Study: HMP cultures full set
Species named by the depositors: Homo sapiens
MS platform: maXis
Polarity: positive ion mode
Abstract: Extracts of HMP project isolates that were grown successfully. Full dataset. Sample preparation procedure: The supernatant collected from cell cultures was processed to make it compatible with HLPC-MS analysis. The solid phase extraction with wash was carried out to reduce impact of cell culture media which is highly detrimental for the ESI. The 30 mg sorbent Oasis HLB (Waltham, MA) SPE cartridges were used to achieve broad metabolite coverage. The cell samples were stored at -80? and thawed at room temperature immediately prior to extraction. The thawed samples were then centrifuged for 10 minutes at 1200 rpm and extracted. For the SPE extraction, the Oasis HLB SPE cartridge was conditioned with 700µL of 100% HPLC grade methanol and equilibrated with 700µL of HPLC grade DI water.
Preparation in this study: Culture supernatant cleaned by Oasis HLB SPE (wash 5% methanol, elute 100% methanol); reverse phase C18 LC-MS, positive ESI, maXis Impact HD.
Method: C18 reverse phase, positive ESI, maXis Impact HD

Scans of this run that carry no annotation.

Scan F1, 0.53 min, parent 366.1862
peak_mz: 181.095; 122.092; 105.064; 245.095; 125.067; 182.099; 123.095; 246.098; 106.068; 227.083; 247.091
relative abundance: 100; 100; 75; 58; 10; 9; 8; 7; 5; 3; 2

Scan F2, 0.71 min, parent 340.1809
peak_mz: 110.066; 244.128; 323.147; 155.090; 266.125; 147.073; 227.102; 86.090; 288.109; 305.138; 249.099; 130.045; 84.037; 176.080; 115.081; 245.132; 186.085; 287.125; 324.151; 221.103; 267.129; 248.113
relative abundance: 100; 68; 46; 40; 36; 34; 32; 19; 19; 18; 17; 17; 13; 8; 7; 7; 7; 6; 6; 6; 5; 5

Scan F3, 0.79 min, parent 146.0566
peak_mz: 146.057; 118.060; 117.052; 91.048; 119.063
relative abundance: 100; 92; 16; 12; 9

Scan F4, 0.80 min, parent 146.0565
peak_mz: 146.056; 118.060; 91.048; 117.052; 119.064
relative abundance: 100; 89; 11; 10; 5

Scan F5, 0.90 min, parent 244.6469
peak_mz: 217.135; 120.076; 129.097; 84.074; 130.064; 147.109; 158.056; 201.099; 181.093; 144.077; 147.070; 227.138; 86.090; 218.136; 121.060; 213.128; 130.086; 115.082; 209.122; 181.131; 154.069; 158.091
relative abundance: 100; 79; 71; 69; 66; 65; 63; 45; 40; 40; 30; 26; 25; 25; 23; 23; 21; 19; 18; 18; 17; 17

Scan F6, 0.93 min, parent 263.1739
peak_mz: 157.130; 86.090; 244.165; 245.093; 171.113; 84.037; 185.126; 158.137; 84.075; 245.170; 144.076; 147.110; 226.151; 159.089; 214.093; 151.059; 195.109; 167.079; 129.096; 126.052; 87.092; 98.058
relative abundance: 100; 82; 61; 19; 17; 14; 13; 13; 13; 13; 12; 12; 9; 9; 9; 9; 8; 8; 7; 7; 6; 6

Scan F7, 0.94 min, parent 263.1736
peak_mz: 86.090; 157.130; 244.165; 147.110; 245.171; 84.038; 150.053; 185.124; 130.083; 84.073; 158.137; 167.076; 159.091; 171.111; 213.076; 104.047; 156.078; 152.053; 188.072; 214.088; 144.079; 155.082
relative abundance: 100; 73; 72; 20; 14; 14; 13; 12; 10; 9; 9; 9; 9; 9; 9; 7; 7; 6; 6; 6; 6; 5

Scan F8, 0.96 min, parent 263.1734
peak_mz: 86.090; 157.131; 244.165; 129.098; 245.166; 110.066; 147.111; 84.038; 171.109; 130.082; 116.066; 150.055; 185.128; 146.058; 195.111; 84.074; 151.058; 98.055; 144.073; 214.088; 130.046; 245.093
relative abundance: 100; 91; 68; 14; 12; 11; 11; 11; 10; 9; 9; 9; 8; 8; 7; 6; 6; 6; 5; 5; 5; 5

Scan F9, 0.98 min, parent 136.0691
peak_mz: 136.067; 119.030; 124.045; 102.002; 96.075; 120.038; 115.996
relative abundance: 100; 12; 10; 7; 6; 3; 3

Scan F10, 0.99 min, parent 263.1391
peak_mz: 263.139; 157.131; 86.090; 244.165; 120.076; 84.073; 166.084; 147.113; 84.037; 185.127; 226.157; 150.057; 130.078; 171.109; 129.098; 217.133; 245.174; 146.056; 189.066; 167.116; 158.133; 136.070
relative abundance: 100; 28; 28; 14; 6; 5; 5; 5; 4; 3; 3; 3; 3; 3; 3; 3; 3; 2; 2; 2; 2; 2

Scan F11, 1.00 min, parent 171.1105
peak_mz: 171.111; 114.087; 86.089; 126.087; 143.117; 97.058; 87.049; 142.101; 98.091; 115.047; 87.094; 141.101; 75.050; 100.053; 108.078; 112.032; 84.038; 153.094; 115.088; 81.066; 125.099; 115.119
relative abundance: 100; 13; 12; 10; 4; 4; 3; 3; 3; 2; 1; 1; 1; 1; 1; 1; 1; 1; 1; 1; 1; 1

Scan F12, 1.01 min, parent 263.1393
peak_mz: 263.139; 157.131; 86.090; 244.165; 166.085; 217.134; 120.077; 185.131; 84.074; 171.108; 147.109; 150.056; 213.125; 245.169; 226.153; 158.133; 129.097; 215.073; 188.071; 110.066; 167.115; 245.088
relative abundance: 100; 14; 14; 9; 4; 3; 2; 2; 2; 2; 2; 1; 1; 1; 1; 1; 1; 1; 1; 1; 1; 1
